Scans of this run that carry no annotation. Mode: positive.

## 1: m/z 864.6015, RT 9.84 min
strong (>30%): 860.5872 860.9197 864.5994
medium (5-30%): 87.0451 99.0732 215.1742 235.0665 313.2014 337.1072 365.1464 579.4113 581.4149 582.4103 692.6186 795.5168 800.1426 841.9028 857.2712 860.2436 861.2499 861.5900 861.7326 862.1104 862.2584 862.6218 863.0866
weak (<5%): 113.1318 255.2337 501.0002 576.4502 581.3690 685.5849 693.6183 784.5397 815.5630 860.8381

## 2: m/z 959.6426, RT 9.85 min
strong (>30%): 957.1640 957.6633 959.6393
medium (5-30%): 87.0448 937.1378
weak (<5%): 81.0309 117.0880 157.1246 175.1305 203.1309 233.1752 261.1732 331.2135 429.2731 563.3604 621.4189 679.4564 872.5868 878.6097 908.1259 914.1364 936.6370 937.6413 938.1211 939.6353 950.6779 955.1895 955.6848 956.1951 956.7119 956.9872 957.7637 958.0051

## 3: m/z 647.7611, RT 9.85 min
strong (>30%): 337.1038 647.7600
medium (5-30%): 81.0290 87.0435 215.1509 247.8315 338.1099 645.7778 646.1011
weak (<5%): 99.0825 101.0995 117.0916 176.1352 186.1268 305.8729 359.2020 429.2934 458.3076 505.3475 621.4166 644.7836 645.4921

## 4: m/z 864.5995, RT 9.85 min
strong (>30%): 860.9108 864.5985
medium (5-30%): 87.0415 117.0917 337.1021 366.2438 581.4056 783.5321 783.8878 787.0753 841.9137 851.8039 860.2297 860.5164 860.5826 861.2555 861.4813 861.6069 862.1334 862.5926
weak (<5%): 209.0766 209.1546 255.2329 338.0886 344.9700 464.8727 539.2177 635.7361 698.9468 699.7410 777.0333 785.5128 835.5986 844.0688 844.5712 862.6971

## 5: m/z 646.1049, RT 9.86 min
strong (>30%): 87.0443 337.1044
medium (5-30%): 101.0949 115.0741 117.0903 157.1048 175.1300 200.1244 233.1771 247.8288 267.1806 287.1800 325.2217 342.2210 363.2664 438.2850 447.2915 457.2644 467.8162 468.8174 505.3363 591.3695 621.4376 622.4100 625.6395 642.4986

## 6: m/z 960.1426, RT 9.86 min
strong (>30%): 957.6678 960.1433
medium (5-30%): 936.6396 937.1343 957.1650 958.1716
weak (<5%): 81.0300 87.0425 99.0825 157.1190 203.1296 233.1774 337.1060 343.1949 621.4313 765.4884 795.5544 853.5764 913.6199 921.6248 937.6359 938.1532 938.6335 949.6739 950.1982 955.8577 956.6223 956.6913 956.9811 957.3232 957.5591 957.9614 958.3136

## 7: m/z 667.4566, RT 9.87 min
strong (>30%): 667.4608
medium (5-30%): 87.0460 117.0928 135.1248 157.1262 175.1357 215.1462 244.1606 264.2687 265.2538 267.1799 273.1921 282.2784 288.1606 300.2867 302.2116 337.1049 646.4285 647.1729 648.1055 648.4407 664.4910 665.3579 665.4391
weak (<5%): 659.4607 664.6255

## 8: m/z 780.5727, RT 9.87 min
strong (>30%): 81.0300 99.0800 101.0978 117.0890 157.1233 175.1325 233.1734 247.8319 273.1875 325.2175 363.9125 380.2429 389.2480 409.2676 438.2878 438.7869 447.2945 467.3093 496.3292 496.8257 505.3298 525.3539 525.8553 554.3708 554.8770 563.3767 621.4247 737.5021 738.5110

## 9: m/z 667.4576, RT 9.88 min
strong (>30%): 667.4584
medium (5-30%): 81.0316 87.0454 99.0800 117.0893 186.1302 203.1307 215.1441 244.1710 264.2693 270.2850 282.2781 300.2887 311.2958 337.1035 365.1320 621.4413 652.6248 660.1368 664.4557 665.1284 665.4639
weak (<5%): 273.1973 379.2575 546.3741

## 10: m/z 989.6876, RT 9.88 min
strong (>30%): 989.6897
medium (5-30%): 117.0908 118.0984 255.1589 326.8856 337.1134 338.1218 365.1418 768.2231 783.8646 787.0764 848.5343 861.2573 865.6664 876.2297 880.3220 902.1039 934.7104 955.7877 961.6573 961.9438 978.4716 981.6792 985.6234 986.7106 987.2080 987.2462 987.6990 988.1616
weak (<5%): 193.1130 361.2833 503.3172 605.6517 825.4802 856.1801 960.5873

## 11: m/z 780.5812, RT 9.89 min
strong (>30%): 81.0309 87.0437 99.0808 101.0955 117.0898 175.1329 305.8766 306.2054 351.2237 380.7450 389.2510 409.2715 438.2934 447.2924 467.3101 467.8101 496.3358 496.8342 505.3374 525.3460 525.8630 554.3747 554.8768 583.4019 621.4205 679.4643 737.5045 738.5094 776.5542 777.5432

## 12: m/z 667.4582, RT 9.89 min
strong (>30%): 667.4568
medium (5-30%): 87.0448 117.0942 215.1429 247.8328 273.1863 300.2896 652.6142 660.8060
weak (<5%): 99.0805 115.0747 117.0738 233.1772 244.1719 248.1627 282.2813 301.2143 325.2216 447.2983 652.6581 660.1352 664.4588 665.5739 665.8047

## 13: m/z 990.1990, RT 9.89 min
strong (>30%): 988.6835 990.1885
medium (5-30%): 175.1353 255.1591 337.1032 783.8835 959.6602 960.1454 966.1600 986.6544 986.6987 986.7817 987.1993 987.7146 988.2089
weak (<5%): 200.1268 233.1668 251.1656 331.6924 370.2443 387.2424 395.2441 440.2585 573.3429 622.4282 652.6008 667.4720 751.5223 893.0010 903.1459 931.1268 936.6541 938.6497 960.5983 985.7919 986.8891

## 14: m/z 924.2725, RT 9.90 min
strong (>30%): 355.0720 922.0135
medium (5-30%): 87.0399 223.0597 247.9322 281.0522 285.0064 299.0600 356.0626 357.0730 371.1014 372.1063 373.1069 429.0930 445.1248 493.1028 496.3495 537.8566 677.9764 784.2119 789.9878 844.0616 844.5750 877.9851 894.0033 907.6296 919.6587 919.9788 920.3126 920.6569 920.9776 921.2547 921.5882 921.6226 921.9343 922.6180

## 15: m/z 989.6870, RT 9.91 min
strong (>30%): 989.6877
medium (5-30%): 337.1028 959.6499 960.6571 986.2072 986.6915 987.2115 987.7213
weak (<5%): 87.0421 99.0850 117.0920 157.0690 175.1340 176.1319 200.1286 233.1738 239.1311 255.1518 258.1622 271.1642 296.1934 337.2590 338.1022 365.1577 484.3377 563.3694 678.9226 737.5110 867.0964 873.6315 876.6063 911.6418 953.9509 960.1642 979.6969

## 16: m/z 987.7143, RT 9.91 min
strong (>30%): 87.0465 102.0944 117.0898 175.1320 366.1408 874.5739 986.1967 987.7090
medium (5-30%): 101.1017 190.9050 206.8723 237.1464 291.2224 337.1122 448.2989 503.3205 622.4106 706.4180 756.6193 795.5720 860.9197 880.4833 901.5912 902.1023 939.4169 941.9174 960.1486 960.6614 961.5401 966.1656 971.8110 982.5914 983.6003 983.6997 984.7234 985.8090

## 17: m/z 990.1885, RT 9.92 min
strong (>30%): 990.1892
medium (5-30%): 117.0907 902.1110 986.6810 987.1963 987.6997 988.2252 988.6575
weak (<5%): 115.0724 188.9997 267.0840 303.2164 337.0742 365.1421 413.2626 533.4126 667.1827 735.4885 737.5192 741.8387 795.5398 801.1312 911.6325 923.6234 938.2993 938.6453 959.6692 969.6749 983.0169 985.7242 986.1884 986.2396 986.5553 987.0147 987.6340 988.1752

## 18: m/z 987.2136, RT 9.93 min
strong (>30%): 233.1718 299.7216 337.1039 545.3576 737.5081 903.1102 984.7170 987.1995
medium (5-30%): 117.0905 164.9599 186.1107 231.0574 365.1233 389.2517 447.2869 501.3181 545.3015 559.3659 563.9114 564.3870 622.4067 676.4525 677.4735 679.4650 719.5466 783.5418 822.5388 902.5696 933.5928 982.1558 983.8312 984.1670 984.9806 985.0751

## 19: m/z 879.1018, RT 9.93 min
strong (>30%): 876.6122 879.0961
medium (5-30%): 87.0449 117.0613 157.1202 217.0992 223.1279 261.1494 273.1789 302.2066 325.2147 337.1034 338.1028 417.2504 453.2843 486.3290 496.8281 545.3879 565.4402 579.0257 598.4597 667.4782 741.5102 803.1706 841.7086 850.3761 855.5970 874.6044 874.6746 875.0384 875.1175 875.6288 875.6951 875.9529 876.1117 877.1204

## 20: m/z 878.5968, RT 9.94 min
strong (>30%): 876.1263 876.6257 878.5988
medium (5-30%): 99.0831 101.0991 157.1236 179.1127 185.1138 233.1789 337.1020 452.2830 583.4276 593.4028 691.9799 757.2686 783.8820 820.8015 831.6960 874.0516 874.1113 874.5753 874.6276 874.6719 874.7684 875.1059 875.6636 876.2642 876.4741 876.5308 876.6811 876.7457

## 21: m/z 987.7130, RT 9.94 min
strong (>30%): 81.0319 291.2365 337.1027 365.1379 901.6161 966.6395 985.7220 986.1930
medium (5-30%): 101.0972 117.0838 175.1322 176.1062 325.2146 365.0877 390.2571 399.0988 409.2787 447.3004 592.3662 649.2289 679.4601 737.4780 771.9408 795.5536 853.6095 902.1100 902.6089 903.0815 961.1677 966.1552 982.1743 984.2082

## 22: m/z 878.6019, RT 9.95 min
strong (>30%): 878.5972
medium (5-30%): 101.0725 157.1226 337.1152 715.6116 874.6150 875.0956 875.6927 876.1191 876.5651 876.6320
weak (<5%): 159.1208 217.1056 293.1525 380.0237 394.3635 424.2913 721.3289 722.2887 781.5320 783.9074 826.5123 826.5671 827.0757 849.7535 855.5807 856.0971 874.0955 874.2932 874.4047 874.5479 875.2455 875.6285

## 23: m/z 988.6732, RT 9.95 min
strong (>30%): 986.6927 988.6677
medium (5-30%): 87.0440 115.0720 175.1379 176.1341 226.9574 233.1762 244.1687 293.7015 337.1015 355.2582 363.2148 371.2328 389.2500 417.2627 475.2896 533.3629 564.9521 587.5632 621.4233 795.5400 800.5294 836.2520 853.5821 901.6072 902.5988 937.6630 951.6479 965.6631 971.3565 984.7019 985.7859 986.1782 986.5022 986.5858

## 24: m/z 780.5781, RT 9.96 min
strong (>30%): 81.0318 99.0806 101.0957 117.0912 157.1235 175.1346 233.1724 305.8760 325.2201 389.2579 409.2705 438.2894 438.7938 447.2945 467.3078 467.8132 496.3339 496.8377 505.3395 525.3514 525.8561 554.3787 563.3710 621.4126 679.4642 737.5068 738.5076 777.5377

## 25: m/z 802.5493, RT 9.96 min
strong (>30%): 802.5471
medium (5-30%): 87.0452 115.0777 150.9316 267.1663 293.2137 364.2599 758.0134 762.0060 763.2597 783.5275 783.8756 784.2253 799.2430 799.5455 799.5767 799.6273 800.0392 800.5512 800.7431 800.8851
weak (<5%): 186.9485 440.3293 457.3033 800.3676

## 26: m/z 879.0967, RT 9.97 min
strong (>30%): 876.1227 876.6221 879.0990
medium (5-30%): 226.9477 337.1079 856.1090 856.6059 876.7028 877.1249
weak (<5%): 213.1157 330.2271 365.1340 580.8907 597.4025 615.7319 709.0967 805.5294 833.5910 843.8475 855.5815 857.1339 875.5475 875.6085 875.9322 876.2056 876.2843 876.5496 876.8826 876.9435 877.3102 877.5174

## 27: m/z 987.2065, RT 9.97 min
strong (>30%): 87.0432 985.2270 987.2078
medium (5-30%): 117.0906 175.1362 186.1241 233.1747 291.2269 313.8687 331.2007 337.1068 360.0244 365.1360 389.2405 503.3132 515.3126 623.4632 738.5273 825.1989 853.5873 860.1583 901.6000 902.5793 944.6232 965.6855 966.1732 966.6669 969.6597 980.6750 982.7040 982.7819 983.6903 984.7056

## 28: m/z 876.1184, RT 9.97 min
strong (>30%): 872.5795 873.0817 873.6038 874.0987 874.5993 876.1215
medium (5-30%): 99.0821 157.1223 226.9512 337.1202 338.1006 349.2218 461.2529 533.2592 534.2610 535.2712 539.4109 560.5239 592.2652 593.2685 594.2910 670.9827 770.1577 809.7110 841.1650 849.5740 855.5929 856.0856 856.5839 871.5771 872.4791 872.6736 872.9520 873.6738

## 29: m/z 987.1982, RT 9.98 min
strong (>30%): 87.0445 984.7208 987.2078
medium (5-30%): 99.0801 117.0895 145.0844 186.1219 203.1255 337.1082 487.3380 563.3759 621.4232 661.4305 679.4520 737.5009 795.5519 796.5372 853.5921 854.5867 965.6608 966.1667 966.6606 967.1745 969.6799 983.6420 983.7002 984.2062 985.2386

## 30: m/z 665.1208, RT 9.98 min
strong (>30%): 81.0314 101.0944 117.0895 157.1032 186.1227 215.1511 247.8297 248.1669 267.1739 273.1895 331.2069 389.2502 409.7725 447.2960 468.8113 563.3734 621.4145 651.7861 663.4631
medium (5-30%): 175.1313 371.2583 380.2459 662.9412

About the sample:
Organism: Homo sapiens
Acquired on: maXis
Study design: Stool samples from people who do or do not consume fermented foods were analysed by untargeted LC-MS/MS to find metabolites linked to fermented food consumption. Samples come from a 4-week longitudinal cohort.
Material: feces
Data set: Danone fermentation study
MassIVE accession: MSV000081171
